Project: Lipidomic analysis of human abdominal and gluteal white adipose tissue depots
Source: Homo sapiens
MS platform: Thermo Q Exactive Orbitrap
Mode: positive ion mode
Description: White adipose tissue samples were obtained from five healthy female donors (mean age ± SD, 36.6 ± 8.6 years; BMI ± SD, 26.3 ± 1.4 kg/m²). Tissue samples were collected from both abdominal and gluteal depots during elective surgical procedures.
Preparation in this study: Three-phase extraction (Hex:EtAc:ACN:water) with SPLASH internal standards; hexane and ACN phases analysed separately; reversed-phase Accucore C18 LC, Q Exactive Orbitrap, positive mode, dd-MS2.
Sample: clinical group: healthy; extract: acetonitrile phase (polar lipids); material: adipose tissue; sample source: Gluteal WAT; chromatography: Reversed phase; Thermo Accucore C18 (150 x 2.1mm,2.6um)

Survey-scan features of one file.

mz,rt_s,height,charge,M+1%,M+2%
342.3009,297,5.0e4,-,-,-
788.6109,300,1.6e5,-,-,-
312.2535,300,6.8e4,-,-,-
330.2646,300,6.7e4,-,-,-
642.4720,300,5.9e4,-,-,-
592.4203,300,5.8e4,3,130,-
744.5849,302,1.9e5,-,-,-
792.0633,302,1.6e5,2,51,-
533.7197,302,1.5e5,3,93,-
399.3586,302,6.1e4,-,-,-
747.5356,305,4.3e5,2,82,-
340.3945,305,4.2e5,1,26,-
769.5486,305,2.9e5,2,82,-
408.3098,305,1.9e5,-,-,-
431.3849,305,1.8e5,-,-,-
519.0442,305,1.5e5,3,123,-
515.2109,305,7.9e4,-,-,-
414.8684,305,7.6e4,-,-,-
372.0668,305,6.6e4,-,-,-
379.2358,308,2.2e5,-,-,-
700.5584,308,2.0e5,-,-,-
504.7031,308,1.0e5,-,-,-
549.0635,308,5.6e4,-,-,-
447.2233,310,1.1e5,-,-,-
697.2657,313,5.3e5,-,-,-
656.5318,313,2.0e5,1,34,-
466.3304,316,4.6e5,-,-,-
510.3936,316,1.3e5,-,-,-
317.3057,316,1.2e5,-,-,-
339.2892,316,8.8e4,-,-,-
678.4728,316,7.4e4,-,-,-
334.8765,316,6.6e4,-,-,-
420.2970,316,6.2e4,-,-,-
304.8960,316,5.9e4,-,-,-
414.1838,318,1.0e5,-,-,-
322.1863,318,6.5e4,-,-,-
515.3357,321,4.5e5,-,-,-
564.3972,321,4.1e5,-,-,-
444.4421,321,3.8e5,1,34,-
612.5055,321,1.9e5,-,-,-
759.5713,321,1.3e5,-,-,-
395.3894,321,7.3e4,-,-,-
561.3652,321,6.8e4,-,-,-
546.4014,323,9.1e4,-,-,-
374.0638,323,6.4e4,-,-,-
568.4785,326,2.4e5,-,-,-
481.8745,326,1.8e5,2,63,-
443.8330,326,6.7e4,-,-,-
410.2764,326,5.9e4,-,-,-
587.3876,329,2.4e5,-,-,-
385.2108,329,1.6e5,-,-,-
551.4245,329,1.6e5,-,-,-
307.8575,329,8.6e4,-,-,-
1168.8532,329,7.7e4,-,-,-
371.3275,329,6.8e4,-,-,-
488.3598,329,6.6e4,-,-,-
336.1294,329,6.3e4,-,-,-
401.3423,331,3.3e5,-,-,-
524.4532,331,1.7e5,-,-,-
581.4006,331,1.5e5,-,-,-
1124.8269,331,1.0e5,-,-,-
798.5960,331,1.0e5,-,-,-
309.2060,331,8.1e4,-,-,-
644.4964,334,6.2e4,-,-,-
454.2936,337,4.7e5,1,37,-
450.3588,337,2.8e5,-,-,-
503.8880,337,2.7e5,-,-,-
1080.8004,337,1.3e5,1,80,-
480.3696,337,1.3e5,-,-,-
473.3251,337,9.9e4,-,-,-
773.4841,337,9.7e4,-,-,-
395.2889,337,6.1e4,-,-,-
261.1492,339,2.0e5,-,-,-
480.4273,339,2.0e5,-,-,-
1036.7740,339,1.9e5,1,65,-
357.1479,342,5.5e5,-,-,-
458.4215,342,5.3e5,-,-,-
371.1636,342,4.6e5,-,-,-
266.1734,342,4.1e5,-,-,-
840.6579,342,3.6e5,-,-,-
790.5603,342,3.2e5,1,60,-
343.1323,342,2.7e5,-,-,-
788.5447,342,2.7e5,-,-,-
425.1353,342,2.2e5,-,-,-
439.1512,342,1.8e5,-,-,-
385.1793,342,1.7e5,-,-,-
391.2647,342,1.3e5,-,-,-
365.2783,342,1.3e5,-,-,-
310.3111,342,1.3e5,-,-,-
659.2885,342,1.2e5,-,-,-
688.4995,342,1.2e5,-,-,-
518.4064,342,1.1e5,-,-,-
474.3801,342,1.1e5,-,-,-
817.5770,342,1.0e5,-,-,-
453.8623,342,1.0e5,-,-,-
385.8738,342,1.0e5,-,-,-
255.1598,342,8.6e4,-,-,-
521.8501,342,7.7e4,-,-,-
260.1578,342,7.3e4,-,-,-
287.1492,342,7.2e4,-,-,-
